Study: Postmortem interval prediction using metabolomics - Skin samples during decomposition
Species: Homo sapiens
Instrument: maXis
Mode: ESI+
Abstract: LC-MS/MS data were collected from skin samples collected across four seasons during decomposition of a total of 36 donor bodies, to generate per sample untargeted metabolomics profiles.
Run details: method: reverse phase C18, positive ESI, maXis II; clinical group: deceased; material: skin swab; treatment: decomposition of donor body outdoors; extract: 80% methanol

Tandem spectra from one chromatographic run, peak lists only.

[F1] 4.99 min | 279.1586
149.0564 13
163.0295 15
191.0856 12
203.9710 5
206.0670 11
233.0795 10
233.1246 13
251.1878 11
277.1738 7
277.2246 19
279.1548 100

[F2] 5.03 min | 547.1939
171.0905 3
233.0800 21
234.0806 7
235.0680 4
263.1628 3
293.1633 3
307.0629 4
307.0914 9
335.2257 4
337.0108 5
337.1032 100
338.1089 18
353.1896 3
529.3191 3

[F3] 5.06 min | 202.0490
113.1019 14
142.1211 8
175.0771 17
178.0621 4
179.0017 10
183.1310 4
194.1222 5
202.0511 100

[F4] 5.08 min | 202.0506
87.0354 10
106.0328 7
133.8208 3
174.0556 13
202.0491 100

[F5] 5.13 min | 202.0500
95.0864 12
100.1144 9
202.0527 100

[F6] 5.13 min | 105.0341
84.3767 5
99.9076 5
105.0359 100

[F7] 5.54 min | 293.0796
105.0362 2
117.0928 2
143.0811 3
149.0600 9
165.0939 2
173.1220 3
193.1099 2
207.0368 2
215.0149 6
246.9393 2
251.1361 2
277.2188 6
291.1689 2
293.0776 100

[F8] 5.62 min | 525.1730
89.0623 27
106.0371 23
149.0145 22
149.0588 31
157.0827 22
217.1988 32
225.0787 23
229.0840 29
247.0670 29
305.0972 100
367.1778 30
406.2263 30
423.2953 24
473.3068 27

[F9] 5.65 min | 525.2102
115.0782 6
149.0527 10
157.0778 8
193.0829 7
195.1351 6
209.0773 7
261.1058 10
305.0964 13
306.1009 8
403.1598 6
403.1833 9
409.1247 13
410.2764 8
525.2069 100

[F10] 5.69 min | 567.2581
149.0750 5
175.1018 5
240.0470 5
251.1372 9
279.1734 5
337.1047 100
338.1121 43
349.2012 5
357.1207 5
359.1591 5
369.2312 5
397.2267 6
435.1368 5
565.3301 11

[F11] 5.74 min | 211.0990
81.0636 17
105.0365 15
106.0435 11
131.0051 10
149.0222 11
149.0594 100
150.0473 10
162.0019 16
168.8979 4
175.1123 5
187.9515 11
191.0537 13
195.2122 8

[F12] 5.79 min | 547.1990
197.1706 2
231.1114 2
233.0800 12
327.1500 2
334.2059 4
337.1067 100
337.2462 2
337.9954 2
338.1082 14
339.1133 3
357.2257 2
383.3053 2
528.4750 2
545.3431 4

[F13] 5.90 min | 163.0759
105.0111 9
105.0359 64
125.9987 3
163.0727 100

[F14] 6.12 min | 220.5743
105.0341 31
160.1057 9
160.8018 3
160.9868 6
161.9971 6
163.0262 8
163.0757 100
164.0575 9
166.9512 8
172.0237 6
196.9846 7
197.0091 20
215.0182 6
216.0342 9

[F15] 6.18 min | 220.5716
105.0253 40
161.9951 26
163.0407 12
163.0741 100
163.1342 6
164.9887 9
179.0057 11
197.0164 20
203.1438 18
209.0705 16
215.0041 6
215.0286 8
216.0225 10

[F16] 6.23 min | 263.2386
105.0614 18
109.0903 20
110.1002 10
139.1111 11
147.1165 12
151.1526 13
163.1431 17
189.1710 12
219.2049 18
224.0998 12
245.2321 53
246.2333 25
259.1176 11
263.2407 100

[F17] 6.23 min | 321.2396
107.0911 8
123.1217 8
134.1079 10
156.8065 5
165.1255 8
166.0690 2
225.1024 7
241.1539 5
245.2314 3
263.2541 11
264.2277 7
303.2164 7
303.2405 8
321.2380 100

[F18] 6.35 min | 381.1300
195.1183 26
196.0945 19
261.1058 55
262.1168 18
276.0485 21
283.0285 21
317.2704 21
363.3091 50
365.2424 26
379.1212 34
379.1380 33
379.1668 38
379.2945 18
381.1256 100

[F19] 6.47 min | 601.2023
89.0611 27
131.0959 9
133.0837 11
163.0793 9
233.0729 11
261.1125 14
319.2269 11
365.0536 9
365.1333 100
366.1386 10
481.2725 12
521.8033 10
598.4655 8
601.2029 100

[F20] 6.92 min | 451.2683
83.0691 4
85.0994 3
103.0760 4
133.0720 4
134.0903 3
169.0793 3
183.2255 4
218.0977 3
253.0439 3
433.3690 5
435.3848 7
437.2379 3
449.2463 5
451.2635 100

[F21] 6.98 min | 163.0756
105.0316 92
163.0789 100

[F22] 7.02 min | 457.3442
91.0548 5
129.0887 4
147.1219 5
175.1451 6
229.1392 4
234.9676 4
252.0809 5
279.2834 3
302.1423 4
315.1086 4
403.1946 5
412.3618 4
442.3157 5
457.3501 100

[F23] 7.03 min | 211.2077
105.0329 51
106.0388 24
149.0613 100
150.0675 12
152.0727 6
175.1583 17
177.0840 7
193.1244 11
195.1223 14

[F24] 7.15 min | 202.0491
161.1292 28
202.0487 100

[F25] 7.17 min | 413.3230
119.0850 4
165.1304 4
176.0709 4
233.1305 5
239.1604 4
247.2442 4
271.2180 4
275.2443 5
296.2273 4
383.3564 5
395.3080 4
411.3136 7
411.3546 24
413.3190 100

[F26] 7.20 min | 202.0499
87.0321 24
128.9591 20
196.0448 7
198.9283 7
202.0482 100

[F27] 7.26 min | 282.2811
95.0885 17
130.1265 9
142.1171 11
163.1504 17
170.1559 13
191.1740 8
240.2243 9
243.2349 16
247.2171 11
247.2385 9
248.2507 10
265.1468 8
265.2521 21
282.2829 100

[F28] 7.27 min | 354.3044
107.0545 56
109.0983 80
112.1175 59
147.0827 55
199.1603 65
210.1275 91
215.1720 49
217.2072 71
314.3022 51
331.3055 100
332.3199 69
333.3080 55
334.2183 55
352.2969 81

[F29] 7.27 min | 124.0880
124.0314 17
124.0882 100

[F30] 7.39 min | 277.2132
87.0443 22
190.0717 16
242.1520 6
272.0439 6
273.0666 5
275.0387 16
277.2122 100

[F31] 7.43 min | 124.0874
123.0704 12
123.0877 16
124.0613 5
124.0872 100

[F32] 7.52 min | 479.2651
101.0551 10
165.0868 11
169.0823 12
177.0977 11
283.1722 11
299.2336 13
331.2338 14
423.1753 15
426.3567 11
441.3546 12
459.3698 10
477.2838 12
477.3138 14
479.2661 100

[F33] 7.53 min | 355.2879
105.0751 14
109.1009 34
187.0831 14
223.0627 17
224.1142 19
293.1377 23
313.2780 14
331.2980 100
332.3063 19
335.2690 15
335.2975 25
336.2902 16
353.1580 22
353.3124 26

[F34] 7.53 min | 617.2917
161.0952 30
259.0375 69
269.1183 55
269.1454 35
306.1791 30
315.0965 59
387.1967 28
389.1541 34
405.1639 42
543.2310 48
598.3413 32
614.4706 40
615.4022 100
615.4474 38

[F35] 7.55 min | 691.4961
95.0850 6
97.0770 8
195.1040 8
273.1763 6
293.0586 7
313.0851 6
337.0503 8
337.0777 10
365.1505 6
379.2915 7
407.1829 6
422.2370 7
689.4894 8
691.5006 100

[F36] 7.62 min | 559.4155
109.0994 2
157.0971 2
201.1331 4
227.1622 2
247.1701 2
249.0682 2
309.2735 2
311.1479 2
319.2147 3
349.2306 2
373.1067 2
437.2324 2
557.3477 2
559.4170 100

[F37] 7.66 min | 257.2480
88.0211 30
93.0530 43
103.0785 40
111.1194 100
149.1059 82
164.1605 62
176.9499 30
243.8409 30

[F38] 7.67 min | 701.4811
163.0719 16
184.0752 11
227.1137 8
237.0499 11
298.2749 9
303.1280 8
321.0705 8
347.0592 8
369.2156 8
477.1695 9
537.2653 9
627.3264 9
699.4225 12
701.4714 100

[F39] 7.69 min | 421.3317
151.0968 16
180.9928 39
195.1222 18
199.1462 17
235.1849 17
247.2325 17
287.1889 18
296.2218 18
344.1764 18
354.2451 16
405.3248 18
405.3617 100
406.2971 21
406.3678 17

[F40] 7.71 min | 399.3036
98.0720 15
111.1148 11
125.0627 38
127.0618 12
143.0689 67
144.0293 16
149.0672 14
239.2408 25
240.2376 19
381.3376 12
397.2611 18
397.2915 20
397.3220 18
399.3075 100

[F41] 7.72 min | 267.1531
97.1070 12
127.1170 10
135.1162 14
171.1079 12
190.1252 13
196.1762 13
247.2498 9
248.2471 8
250.1553 11
265.2570 22
267.1534 100

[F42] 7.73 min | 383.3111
163.1523 6
207.0101 6
211.2444 9
215.1735 6
296.2880 7
321.3167 7
323.2291 5
338.3378 9
345.3029 6
360.1909 8
381.1291 5
381.2786 6
381.3322 8
383.3100 100

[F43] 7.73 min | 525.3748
135.1245 3
155.1053 3
216.0133 2
244.1815 2
295.2703 2
297.1189 2
357.2720 3
435.0533 2
445.1860 3
469.3749 3
483.3419 3
523.2974 5
523.3601 19
525.3679 100

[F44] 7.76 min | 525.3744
151.0448 15
161.1246 11
190.1312 11
191.1796 12
197.1228 15
201.1628 12
203.1396 11
225.1229 12
315.2649 16
325.2534 10
338.0976 12
510.3930 12
522.3920 12
523.3605 100

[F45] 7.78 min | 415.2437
187.1227 6
227.0466 8
233.0832 5
265.1400 7
283.1425 8
309.2732 9
310.2841 12
319.2953 6
377.3889 5
396.3466 8
397.3354 7
413.2819 9
413.3760 7
415.2421 100

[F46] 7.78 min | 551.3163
133.0642 22
177.0269 17
220.1093 18
267.1080 17
268.1232 17
271.0714 23
337.1046 17
439.2022 19
477.2480 34
495.2354 17
548.3408 17
549.3700 30
549.4036 32
551.3156 100

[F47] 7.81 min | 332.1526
149.0219 18
149.0590 100
150.0644 40
163.1151 10
230.7523 7
264.2018 20
285.2599 4
307.2155 26
311.1012 15
330.3240 9

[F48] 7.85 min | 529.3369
251.0523 100
252.0465 13
252.0637 11
269.0616 76
270.0661 19
325.1339 49
326.1338 22
354.0824 11
381.1882 38
400.1874 11
455.2702 19
485.3882 12
512.4297 17
529.3318 10

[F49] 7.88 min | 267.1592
118.0234 69
265.1288 100

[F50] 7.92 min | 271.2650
103.0780 30
109.1127 23
128.0460 5
254.2582 12
271.2679 100

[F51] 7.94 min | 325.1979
109.0985 57
157.1223 97
199.1625 85
211.0567 100
211.1555 82
215.0561 96
225.1388 26
265.2625 47
269.1461 60
309.2698 47
323.1987 19
323.2394 18

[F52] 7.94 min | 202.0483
87.0335 18
139.5762 4
202.0463 100

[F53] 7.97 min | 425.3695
95.0882 53
109.0957 55
119.0843 66
180.9974 63
181.1701 65
191.1715 54
201.1446 100
227.1544 59
231.1915 57
271.1345 59
277.2172 56
291.1195 56
361.0050 58
407.3351 66

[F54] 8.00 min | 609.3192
96.0597 10
101.0633 12
220.2250 10
291.2312 9
311.2695 9
324.3000 10
337.1650 10
399.3440 10
405.2453 11
453.3374 10
477.1809 10
551.2893 10
607.3441 100
609.3214 34

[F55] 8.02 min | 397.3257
95.0397 7
95.0872 7
105.0779 8
149.1177 5
159.1247 6
239.1907 8
247.2178 7
256.2900 4
326.2284 7
361.2522 8
378.3412 6
380.3445 6
395.3738 15
397.3258 100

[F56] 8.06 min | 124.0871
123.0709 13
123.4545 3
124.0910 100
124.4270 8

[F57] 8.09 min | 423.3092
105.0709 4
142.0539 3
180.9863 6
192.1730 2
201.1336 3
203.1742 2
237.0538 4
241.1812 2
246.2319 2
279.1943 2
286.2229 3
337.2925 3
421.3112 4
423.3063 100

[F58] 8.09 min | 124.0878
123.0997 16
124.0636 19
124.0866 100

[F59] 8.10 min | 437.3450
123.1117 6
172.1216 6
187.1265 7
189.0885 8
191.1410 7
257.1903 6
299.1925 7
401.3987 9
419.2628 7
419.3505 6
420.3101 6
421.3211 6
435.3130 9
437.3434 100

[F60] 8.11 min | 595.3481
110.1048 8
171.1393 10
239.0710 7
307.1616 10
311.2896 10
322.1879 8
413.3670 7
430.3230 8
461.3264 8
539.2889 16
541.2542 10
579.2903 8
592.4999 10
595.3433 100

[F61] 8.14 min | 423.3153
127.0830 42
138.1387 35
139.1549 44
180.9960 100
199.1081 54
211.0477 36
211.1222 37
217.1506 65
237.0597 58
238.0470 49
273.2585 40
283.2445 38
285.2476 47
367.1932 52

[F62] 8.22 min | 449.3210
183.1982 33
208.2189 31
247.1747 27
265.2495 48
323.1632 30
339.2800 34
401.3488 100
411.3547 31
414.3969 32
415.3382 50
433.3772 70
434.3633 31
447.2625 64
447.3171 60

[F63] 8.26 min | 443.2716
95.0849 5
177.1673 7
181.1914 6
183.1115 5
217.1951 5
323.3442 5
350.1651 5
367.3498 5
400.0099 6
424.3585 5
425.4444 4
441.2955 6
441.3519 13
443.2728 100

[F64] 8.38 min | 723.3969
115.0786 7
337.1050 43
361.2061 6
365.1525 7
419.2140 7
505.3409 10
611.2786 14
621.4105 10
667.3237 6
720.5814 7
721.3721 7
721.4122 9
721.4756 12
723.3962 100

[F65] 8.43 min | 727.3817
277.2133 11
337.0914 29
338.0675 12
338.0938 13
364.1098 12
558.2519 10
568.4937 46
621.3828 13
668.3049 14
723.3681 27
723.3970 30
724.4014 100
725.3007 14
725.4075 42

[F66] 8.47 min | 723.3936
142.1023 24
228.0924 26
251.1093 42
321.1417 27
323.1504 25
337.1001 44
463.3485 29
499.1454 48
594.2386 35
611.2688 46
667.3328 100
668.3297 47
692.4685 24
721.4224 94

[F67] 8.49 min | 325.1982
199.1748 29
209.1591 16
237.2206 22
269.1450 7
270.1205 14
283.3080 18
325.2000 100

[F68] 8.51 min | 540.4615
125.0826 14
131.0873 11
156.0973 17
189.1258 11
272.0437 11
277.2133 11
284.1350 18
369.3311 20
423.3725 11
448.4125 16
504.4714 12
522.4604 22
538.5289 20
540.4585 100

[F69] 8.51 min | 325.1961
125.9686 7
163.0513 6
167.1087 11
288.1537 24
310.1459 9
323.3029 12
325.1996 100

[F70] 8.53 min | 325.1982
105.0746 4
186.1883 12
257.2245 9
260.1510 11
269.1828 6
279.9004 3
313.2816 3
323.3571 3
325.1975 100

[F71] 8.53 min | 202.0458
87.0337 10
174.0551 9
183.0526 20
202.0496 100

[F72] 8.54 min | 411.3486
95.0881 10
155.1522 11
194.2047 13
201.0818 11
207.1971 11
213.1676 10
240.1848 14
271.2072 14
295.2298 10
317.2670 15
328.2299 12
393.3460 9
395.3066 14
411.3536 100

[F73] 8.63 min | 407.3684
101.0621 22
109.0964 24
123.1149 20
167.1758 19
191.0454 19
203.1837 30
215.1785 21
217.1941 21
229.1981 20
241.1888 20
269.2319 28
366.3492 21
405.3433 19
407.3664 100

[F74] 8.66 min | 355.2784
227.1268 14
257.1621 6
263.2210 15
270.8843 10
306.6967 5
326.9747 5
353.2757 9
355.2827 100

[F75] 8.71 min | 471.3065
104.8986 3
111.1191 3
161.1142 6
183.1777 5
197.0730 5
225.1732 3
271.2619 6
337.1110 3
353.3530 3
411.3086 4
427.3447 5
467.6963 4
469.3567 11
471.2999 100

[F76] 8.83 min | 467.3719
105.0352 10
109.0974 16
180.9870 20
202.0844 10
214.1723 9
229.1642 8
283.1791 9
284.1658 9
357.3208 8
425.1973 10
429.3318 8
447.4193 15
465.4331 8
467.3788 100

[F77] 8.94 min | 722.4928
327.0781 30
383.1385 22
439.2034 48
440.2061 14
495.2694 53
496.2689 12
551.3315 48
552.3400 15
607.3214 13
607.3964 36
663.4492 100
664.4528 38
665.4615 15
685.4377 37

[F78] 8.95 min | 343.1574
94.8772 4
105.0197 14
105.0447 9
110.0248 13
163.0336 11
163.0782 100
164.0651 11
165.0970 10
289.0873 15
305.2204 5
341.3072 12
341.3440 18
341.3739 26
341.4090 4

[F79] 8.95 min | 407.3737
109.1041 11
135.1216 11
151.1481 9
159.1226 12
160.1238 11
189.1601 12
191.1808 10
203.1855 55
217.1970 23
241.1070 11
253.2835 8
269.2268 12
389.3472 9
407.3698 100

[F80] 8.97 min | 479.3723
115.0583 4
150.1002 4
159.1204 5
162.0969 4
171.1468 4
179.0712 4
179.0995 8
207.1569 3
257.2102 10
269.2132 3
274.1943 4
372.3269 4
446.7584 3
479.3706 100

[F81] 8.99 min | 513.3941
123.1224 23
163.1484 27
189.1693 61
191.1889 32
203.1795 45
204.1745 35
245.2184 21
261.1822 45
263.1964 75
453.3342 28
453.3806 33
510.4274 32
511.4326 31
513.4007 100

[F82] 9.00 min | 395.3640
125.1116 22
133.0849 21
134.1061 21
195.1244 22
219.2066 21
221.1537 24
227.1762 22
245.1536 21
255.1763 23
255.2160 24
377.3273 41
380.3960 29
393.3515 23
395.3669 100

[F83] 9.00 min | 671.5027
87.0471 11
111.1161 9
123.0355 10
143.0794 7
201.1200 10
233.0846 9
264.2603 8
283.2702 7
411.3700 10
423.3318 7
423.3621 10
511.3228 8
668.5728 9
671.5045 100

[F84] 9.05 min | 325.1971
268.1480 13
317.7535 5
320.1234 5
325.2010 100

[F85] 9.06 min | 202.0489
114.0341 2
156.9756 8
202.0506 100

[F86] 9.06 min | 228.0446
105.0555 15
125.0957 14
127.0782 21
191.2215 5
228.0445 100

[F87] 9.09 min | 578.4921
104.9042 4
115.0793 3
171.1388 5
183.1506 4
199.1704 33
227.1983 100
228.1973 14
229.2076 5
277.1800 3
322.2850 4
337.0832 3
561.4846 4
575.3794 4
575.4201 4

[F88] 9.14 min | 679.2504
117.0984 18
159.1176 12
302.2740 12
337.0565 24
337.1008 54
338.1067 35
365.1344 100
366.1340 33
439.1836 11
495.2659 25
551.2823 12
607.3692 11
677.4323 11
677.5172 16

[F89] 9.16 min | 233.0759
186.7804 100

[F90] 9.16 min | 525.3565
85.1032 22
93.0571 10
163.0809 18
191.1425 10
193.1190 10
195.2170 15
201.1197 14
296.2367 13
368.2988 12
486.4630 17
522.5925 12
523.3173 12
523.3774 19
525.3491 100

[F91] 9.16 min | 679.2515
124.0861 6
155.1145 5
183.0776 6
337.1075 39
338.0926 12
339.0754 6
364.1796 5
365.1371 100
366.1234 14
367.0911 5
634.5967 6
643.4332 11
644.4487 6
663.4373 6
